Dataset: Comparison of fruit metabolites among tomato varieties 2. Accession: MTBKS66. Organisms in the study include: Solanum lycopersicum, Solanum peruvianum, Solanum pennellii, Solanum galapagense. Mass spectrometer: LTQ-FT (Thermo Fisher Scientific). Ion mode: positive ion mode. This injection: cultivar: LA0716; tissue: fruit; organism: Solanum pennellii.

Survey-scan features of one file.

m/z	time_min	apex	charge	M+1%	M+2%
379.038	12.85	3.8e4	-	-	-
186.173	12.85	2.3e4	-	-	-
252.217	12.85	1.2e4	-	-	-
234.097	12.88	5.5e4	-	-	-
538.127	12.90	9.7e4	1	17	-
277.092	12.90	4.6e4	-	-	-
297.118	12.90	1.2e4	-	-	-
379.038	12.93	4.3e4	-	-	-
249.206	12.93	3.6e4	-	-	-
379.160	12.96	2.6e4	-	-	-
469.353	12.96	1.9e4	-	-	-
294.118	12.96	1.5e4	-	-	-
207.159	13.02	1.2e4	-	-	-
529.181	13.05	5.7e4	1	29	-
286.092	13.05	2.7e4	-	-	-
540.946	13.05	2.7e4	-	-	-
541.281	13.05	1.2e4	-	-	-
285.083	13.11	1.3e5	-	-	-
294.264	13.11	2.4e4	-	-	-
342.141	13.14	4.6e4	-	-	-
195.088	13.14	1.5e4	-	-	-
605.234	13.17	6.3e4	1	24	-
184.060	13.17	2.0e4	-	-	-
177.102	13.17	2.0e4	-	-	-
352.160	13.20	1.8e5	1	13	-
142.097	13.20	2.3e4	-	-	-
198.185	13.20	1.5e4	-	-	-
379.038	13.23	4.5e4	-	-	-
376.042	13.23	2.7e4	-	-	-
529.181	13.26	6.7e4	-	-	-
177.102	13.26	4.0e4	-	-	-
309.998	13.26	1.2e4	-	-	-
218.129	13.29	3.9e4	-	-	-
298.114	13.29	3.7e4	-	-	-
195.088	13.29	1.4e4	-	-	-
187.180	13.31	1.8e5	2	16	-
378.039	13.31	2.0e4	-	-	-
369.139	13.31	1.5e4	-	-	-
286.092	13.37	9.3e4	-	-	-
605.234	13.37	5.3e4	-	-	-
469.353	13.37	1.6e4	-	-	-
327.118	13.37	1.6e4	-	-	-
324.207	13.37	1.2e4	-	-	-
810.900	13.40	2.4e4	-	-	-
249.206	13.46	3.4e4	-	-	-
266.232	13.46	2.4e4	-	-	-
391.284	13.49	1.1e4	-	-	-
383.144	13.52	7.4e4	1	17	-
209.128	13.52	3.8e4	-	-	-
308.000	13.52	1.2e4	-	-	-
177.102	13.55	1.6e5	-	-	-
218.129	13.55	1.3e5	1	10	-
549.207	13.57	3.5e4	-	-	-
374.108	13.60	9.7e4	-	-	-
298.114	13.60	3.1e4	-	-	-
631.198	13.63	6.6e4	-	-	-
249.206	13.63	3.3e4	-	-	-
253.155	13.63	3.1e4	-	-	-
207.050	13.63	2.0e4	-	-	-
245.006	13.63	2.0e4	-	-	-
631.186	13.63	1.2e4	-	-	-
251.139	13.66	1.6e5	-	-	-
198.185	13.69	1.4e4	-	-	-
190.107	13.71	3.3e4	-	-	-
369.139	13.71	2.8e4	-	-	-
355.102	13.74	1.5e5	1	13	-
380.148	13.74	5.6e4	1	14	-
390.139	13.74	2.8e4	-	-	-
251.139	13.76	1.2e5	-	-	-
446.249	13.79	2.9e4	-	-	-
143.118	13.79	1.2e4	-	-	-
190.107	13.81	8.1e4	-	-	-
235.165	13.81	1.5e4	-	-	-
377.041	13.84	5.1e4	-	-	-
440.239	13.84	4.8e4	1	28	-
378.040	13.84	1.9e4	-	-	-
212.095	13.87	1.2e4	-	-	-
373.113	13.89	4.7e4	-	-	-
142.097	13.89	3.1e4	-	-	-
249.206	13.94	3.2e4	-	-	-
309.998	13.94	1.2e4	-	-	-
447.251	13.97	1.6e4	-	-	-
818.913	13.97	1.2e4	-	-	-
642.288	14.00	2.7e4	-	-	-
266.232	14.00	2.4e4	-	-	-
391.284	14.00	1.2e4	-	-	-
446.244	14.03	2.9e4	-	-	-
416.250	14.03	2.8e4	-	-	-
611.286	14.03	2.5e4	-	-	-
446.255	14.03	1.7e4	-	-	-
198.185	14.03	1.5e4	-	-	-
379.038	14.06	4.8e4	1	11	-
469.354	14.06	1.7e4	-	-	-
811.416	14.09	8.0e4	-	-	-
249.206	14.09	3.2e4	-	-	-
380.032	14.12	9.7e4	-	-	-
413.165	14.12	1.4e4	-	-	-
380.028	14.12	1.3e4	-	-	-
207.113	14.15	2.8e4	-	-	-
142.098	14.15	2.7e4	-	-	-
382.171	14.18	1.2e5	1	18	-
422.159	14.18	3.4e4	-	-	-
609.291	14.18	2.7e4	-	-	-
190.071	14.18	2.5e4	-	-	-
430.192	14.20	2.8e4	-	-	-
811.401	14.20	1.4e4	-	-	-
207.113	14.23	1.3e5	1	13	-
166.086	14.23	7.4e4	-	-	-
605.234	14.23	3.2e4	-	-	-
249.206	14.23	3.0e4	-	-	-
464.122	14.23	1.9e4	-	-	-
207.113	14.26	1.3e5	1	12	-
395.155	14.26	9.4e4	-	-	-
578.244	14.26	4.5e4	-	-	-
413.165	14.29	2.6e4	-	-	-
381.035	14.29	1.6e4	-	-	-
249.207	14.32	2.9e4	-	-	-
810.900	14.35	3.0e4	-	-	-
236.184	14.35	3.0e4	-	-	-
240.181	14.35	1.4e4	-	-	-
357.213	14.41	3.9e4	-	-	-
446.249	14.41	2.8e4	-	-	-
235.182	14.41	2.0e4	-	-	-
198.185	14.41	1.4e4	-	-	-
312.130	14.44	1.5e5	-	-	-
142.097	14.44	3.4e4	-	-	-
240.123	14.46	3.3e4	-	-	-
199.096	14.46	2.0e4	-	-	-
195.087	14.46	1.5e4	-	-	-
382.029	14.46	1.3e4	-	-	-
810.374	14.46	1.2e4	-	-	-
472.237	14.49	3.2e4	-	-	-
143.118	14.49	1.3e4	-	-	-
251.112	14.52	2.3e4	-	-	-
818.913	14.52	1.3e4	-	-	-
267.163	14.54	1.9e4	-	-	-
1139.650	14.54	1.5e4	-	-	-
391.215	14.56	1.4e5	2	41	-
159.120	14.56	7.8e4	-	-	-
691.171	14.56	1.8e4	-	-	-
472.241	14.59	1.4e5	2	52	-
532.312	14.59	5.9e4	-	-	-
276.207	14.59	5.2e4	-	-	-
475.239	14.59	2.0e4	-	-	-
532.329	14.59	1.7e4	-	-	-
811.918	14.61	2.9e4	-	-	-
396.158	14.61	1.3e4	-	-	-
207.159	14.61	1.3e4	-	-	-
529.181	14.64	1.0e5	1	27	-
220.118	14.64	6.4e4	-	-	-
810.900	14.64	2.6e4	-	-	-
265.155	14.66	2.9e4	-	-	-
376.042	14.66	2.2e4	-	-	-
379.038	14.69	4.5e4	-	-	-
251.139	14.69	3.5e4	-	-	-
220.118	14.71	1.2e5	-	-	-
377.041	14.71	5.3e4	-	-	-
382.029	14.71	1.3e4	-	-	-
142.097	14.74	3.3e4	-	-	-
810.371	14.74	1.2e4	2	79	-
462.106	14.77	5.0e4	-	-	-
249.206	14.77	2.7e4	-	-	-
251.139	14.80	1.4e5	1	14	-
165.167	14.80	4.3e4	-	-	-
263.830	14.80	2.4e4	-	-	-
354.215	14.82	1.4e5	2	42	-
652.307	14.82	1.5e4	-	-	-
416.239	14.84	7.0e4	-	-	-
248.149	14.84	4.0e4	-	-	-
810.397	14.87	3.3e4	-	-	-
810.433	14.87	1.4e4	-	-	-
610.284	14.90	1.4e5	-	-	-
176.128	14.90	4.4e4	-	-	-
707.181	14.90	1.9e4	-	-	-
1103.702	14.90	1.4e4	-	-	-
609.270	14.93	6.9e4	-	-	-
488.239	14.93	1.2e4	-	-	-
265.155	14.96	3.6e4	-	-	-
249.206	14.96	3.1e4	-	-	-
266.233	14.96	2.5e4	-	-	-
251.112	14.96	2.2e4	-	-	-
233.102	14.96	1.6e4	-	-	-
342.175	14.99	9.2e4	-	-	-
363.105	14.99	2.3e4	-	-	-
517.155	15.02	1.5e5	1	19	-
649.292	15.02	1.3e5	-	-	-
631.199	15.02	4.7e4	1	24	-
517.148	15.02	2.7e4	-	-	-
251.113	15.05	3.6e4	-	-	-
1118.721	15.05	1.9e4	1	64	-
249.206	15.09	3.5e4	-	-	-
229.155	15.09	1.2e4	-	-	-
207.159	15.12	1.2e4	-	-	-
224.186	15.12	1.2e4	-	-	-
142.097	15.18	4.2e4	-	-	-
195.088	15.18	1.2e4	-	-	-
176.128	15.22	3.7e4	-	-	-
297.136	15.22	3.6e4	-	-	-
610.273	15.22	2.4e4	-	-	-
405.234	15.22	1.8e4	-	-	-
